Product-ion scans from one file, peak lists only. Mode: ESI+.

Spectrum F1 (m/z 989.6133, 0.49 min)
414.2710:57,415.2559:31,441.2699:100,459.2868:30,485.2931:44,503.3142:32,529.3260:28,546.3492:23,547.3416:21,573.3485:27,608.3856:21,617.3790:30,634.3988:24,652.4067:22,679.4200:27,723.4407:22,740.4647:23,766.4803:21,810.5150:24,811.5032:25,854.5320:27,855.5334:24,960.5997:27,987.1310:28,987.6119:66

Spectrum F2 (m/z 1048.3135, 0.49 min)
414.2688:19,415.2561:25,441.2710:100,443.2860:27,458.2976:25,459.2823:22,485.2984:30,503.3119:29,573.3494:21,634.4086:26,661.3998:21,723.4480:17,766.4819:33,784.4918:26,810.5093:29,811.5017:23,855.5190:25,872.5475:20,873.5389:26,898.5748:26,942.5965:52,943.5930:30,960.6071:25,987.6222:20,1004.6215:21,1030.6373:24,1031.6334:27

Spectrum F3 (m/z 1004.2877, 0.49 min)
415.2552:44,441.2726:100,458.2999:39,459.2823:44,499.2295:24,502.3229:35,503.3067:85,529.3310:35,573.3489:31,617.3805:46,661.4032:30,722.4553:36,723.4471:26,766.4979:28,776.3142:35,811.5046:47,855.5296:45,898.5593:31,910.7968:27,916.5734:47,942.5831:35,960.6033:32,986.6169:36

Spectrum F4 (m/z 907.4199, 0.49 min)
414.2728:26,415.2557:100,441.2729:44,459.2834:84,476.3045:22,485.2970:45,502.3233:23,503.3126:32,529.3229:31,542.7769:23,547.3400:27,553.3304:22,591.3683:21,635.3901:29,679.4203:29,723.4432:44,834.2875:21,854.5346:28,872.5353:30,899.5507:41

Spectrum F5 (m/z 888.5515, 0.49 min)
415.2577:57,439.2602:41,441.2698:59,459.2814:100,503.3108:89,573.3514:43,635.4008:67,679.4212:67,683.1232:42,723.4603:51,740.4668:57,767.4686:52,793.4737:53,828.5004:58,872.5629:85

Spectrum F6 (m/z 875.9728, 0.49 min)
414.2716:46,415.2563:56,441.2707:64,458.2966:30,459.2842:100,476.3120:27,485.3030:27,502.3230:33,503.3094:41,518.3112:32,546.3528:28,547.3322:41,591.3668:29,634.4060:61,679.4199:40,723.4466:32,767.4824:30,784.4804:43,811.5051:51,854.5361:37,872.5419:35

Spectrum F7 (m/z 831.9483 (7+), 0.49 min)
414.2677:43,415.2575:96,459.2836:100,497.1991:48,529.3296:46,547.3391:61,562.3585:54,592.1993:46,723.4510:54,802.6410:51,811.4969:63,916.5681:68,1178.7295:75,1299.6678:55,1315.9519:53

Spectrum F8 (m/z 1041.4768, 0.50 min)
414.2716:70,415.2560:67,441.2699:94,459.2833:58,485.2982:86,503.3068:59,529.3253:95,546.3550:48,547.3445:45,591.3626:54,592.3641:41,617.3749:68,661.4054:45,678.4289:74,722.4645:70,723.0430:54,809.4606:46,810.5010:66,811.5010:53,854.5367:98,855.5367:83,872.5425:66,898.5607:54,942.5840:60,943.5866:93,944.5880:53,944.8492:47,960.5956:82,986.6014:55,987.6107:100,1030.6394:67

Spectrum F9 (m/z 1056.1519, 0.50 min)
414.2740:35,415.2592:33,441.2711:100,476.3032:21,485.3001:32,529.3197:42,530.3244:25,546.3546:31,547.3342:20,591.3641:35,610.7139:26,715.6856:23,749.4570:28,767.4843:28,811.5171:47,854.5365:52,855.5153:26,872.5533:32,898.5687:29,915.5861:28,952.0753:30,1030.6334:42

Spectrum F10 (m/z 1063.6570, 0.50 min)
414.2719:27,439.2527:22,441.2696:100,458.2996:25,459.2868:24,520.3282:41,546.3525:30,547.3394:27,573.3494:34,591.3629:35,678.4330:27,723.4485:28,810.5073:31,917.5758:30,943.5812:32,959.2529:26,960.6022:38,960.8232:30,987.6089:34,1013.5829:30

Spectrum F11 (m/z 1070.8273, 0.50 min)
414.2712:38,441.2712:57,458.2962:45,485.2977:48,502.3257:33,529.3199:56,547.3413:46,573.3488:46,590.3781:49,634.4052:35,679.4378:40,723.4435:40,764.6516:32,766.4892:54,767.4767:48,810.5142:46,854.5361:36,864.7415:35,942.5789:41,943.5844:54,986.6265:63,987.6066:56,1004.6304:71,1005.6310:44,1017.6115:39,1030.6328:100,1048.6570:48

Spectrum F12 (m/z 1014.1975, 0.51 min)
443.4301:81,445.6959:96,541.6700:74,800.0645:90,928.9708:99,1004.9523:100

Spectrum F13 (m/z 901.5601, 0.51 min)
415.2568:100,441.2707:27,458.2991:37,459.2859:42,485.2993:20,503.3185:24,520.3303:30,573.3489:41,591.3602:42,606.3757:21,634.4032:28,635.3876:39,650.4003:34,679.4216:29,696.4311:22,701.3629:25,720.3120:22,722.4559:23,723.4385:34,767.4699:36,797.4944:22,872.5486:31,881.5471:25,899.5535:32

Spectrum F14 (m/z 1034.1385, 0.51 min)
414.2695:99,415.2557:100,423.2557:44,441.2712:98,458.2983:43,459.2839:43,485.2946:55,502.3227:81,503.3127:74,529.3215:75,606.3823:53,608.3902:52,634.4030:54,635.3958:61,673.2205:58,678.4293:71,767.4770:63,810.5057:73,855.5350:53,898.5664:50,899.5590:68,960.5985:75,986.6259:51,987.6190:69

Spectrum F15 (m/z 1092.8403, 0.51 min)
441.2745:100,458.2900:39,485.2958:30,487.3164:25,512.2500:28,561.8832:27,634.3991:30,854.5251:35,916.5699:36,953.4457:29,986.6119:36

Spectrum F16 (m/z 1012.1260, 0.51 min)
415.2546:42,441.2719:100,459.2820:31,503.3091:36,591.3650:40,603.9318:25,617.3742:27,634.4001:27,723.4542:34,780.9352:28,899.5496:35,942.5897:48,987.6122:55

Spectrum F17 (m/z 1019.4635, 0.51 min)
415.2561:60,441.2681:76,443.2868:42,444.2962:46,465.2691:47,485.2964:100,561.0201:61,661.4027:50,722.4481:54,855.5168:66,921.0792:72,943.5740:77,987.6159:62

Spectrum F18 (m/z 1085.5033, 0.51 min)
415.2584:56,441.2712:68,458.2937:67,503.3213:100,546.3512:61,554.4942:59,573.3489:63,634.4030:86,790.7946:62,899.5624:77,943.6115:64

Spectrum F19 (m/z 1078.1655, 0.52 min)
441.2743:97,485.2978:100,529.3192:62,543.3111:57,818.5328:65,916.5570:87,1031.1359:69

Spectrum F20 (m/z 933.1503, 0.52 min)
432.2763:67,459.2827:92,514.9083:62,538.8036:73,635.3918:100,828.5183:78

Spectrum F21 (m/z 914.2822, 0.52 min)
415.2547:73,441.2732:100,449.9302:56,503.3184:79,679.4203:82

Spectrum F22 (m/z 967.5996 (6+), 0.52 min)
397.2443:76,455.7318:61,1233.5604:89,1356.8397:86,1602.9452:82,3439.2478:100

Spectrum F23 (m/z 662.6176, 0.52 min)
459.2824:85,487.5170:79,564.3604:97,584.6869:100,591.3766:79

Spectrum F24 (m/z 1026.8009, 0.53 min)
414.2731:56,415.2597:100,441.2754:71,485.2971:67,529.3251:70,608.4011:60,661.4151:69,741.4686:65,942.5812:74

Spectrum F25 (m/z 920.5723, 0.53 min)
441.2708:100,521.2256:58,577.2877:66,818.2333:62

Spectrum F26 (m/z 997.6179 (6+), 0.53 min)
540.6179:68,792.0370:72,898.5596:96,1300.6438:76,1309.3157:74,2377.4783:86,2612.3574:100

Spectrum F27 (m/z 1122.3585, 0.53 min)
463.8077:90,529.3209:94,591.3578:100,604.9463:89

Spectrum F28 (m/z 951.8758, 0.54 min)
668.8052:72,845.7529:85,898.5634:100

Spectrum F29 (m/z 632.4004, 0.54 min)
419.6096:21,426.9931:25,427.9957:22,428.9982:100,449.5480:19,503.3133:29,550.0280:19

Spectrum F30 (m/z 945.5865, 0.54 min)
426.9936:83,901.8554:100

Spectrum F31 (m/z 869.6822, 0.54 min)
419.4715:100

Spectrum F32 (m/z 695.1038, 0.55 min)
472.2084:65,491.1945:81,634.4045:89,667.2845:100

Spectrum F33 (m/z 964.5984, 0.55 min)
567.0776:99,571.5750:100

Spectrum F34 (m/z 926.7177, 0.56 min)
406.0609:86,407.2013:71,464.6539:83,690.8853:100,868.3389:96

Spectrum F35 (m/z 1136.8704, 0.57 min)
581.0666:100,585.6663:98

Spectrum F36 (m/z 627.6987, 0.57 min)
627.3189:100,628.3297:17,652.3977:9,1088.8046:13,1507.0010:12,3005.7412:16

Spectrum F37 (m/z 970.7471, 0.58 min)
540.8842:92,543.9233:86,557.6438:81,586.3262:89,744.9468:87,804.5013:100

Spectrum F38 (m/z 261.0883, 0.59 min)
62.9818:1,80.9482:2,82.9450:8,104.1071:5,104.9926:2,105.1107:2,134.0192:2,135.0029:11,135.0228:1,150.0141:7,167.9799:2,168.9836:1,170.9593:1,198.9749:1,199.9780:7,210.1217:1,220.0197:6,261.0884:100

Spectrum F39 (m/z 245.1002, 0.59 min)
108.9490:2,120.0035:2,134.0191:2,177.0251:11,186.9124:15,204.9231:1,245.0999:100

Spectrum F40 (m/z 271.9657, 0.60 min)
135.9777:3,214.0065:100,271.9651:19

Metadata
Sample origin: Homo sapiens
Instrument: Thermo Q Exactive Orbitrap
Preparation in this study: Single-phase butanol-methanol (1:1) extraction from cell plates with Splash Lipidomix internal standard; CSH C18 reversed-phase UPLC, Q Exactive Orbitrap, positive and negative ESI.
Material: LNCaP AI cells
Extract: butanol-methanol (1:1)
Strain: LNCaP AI
Method: positive polarity, reversed-phase C18
Run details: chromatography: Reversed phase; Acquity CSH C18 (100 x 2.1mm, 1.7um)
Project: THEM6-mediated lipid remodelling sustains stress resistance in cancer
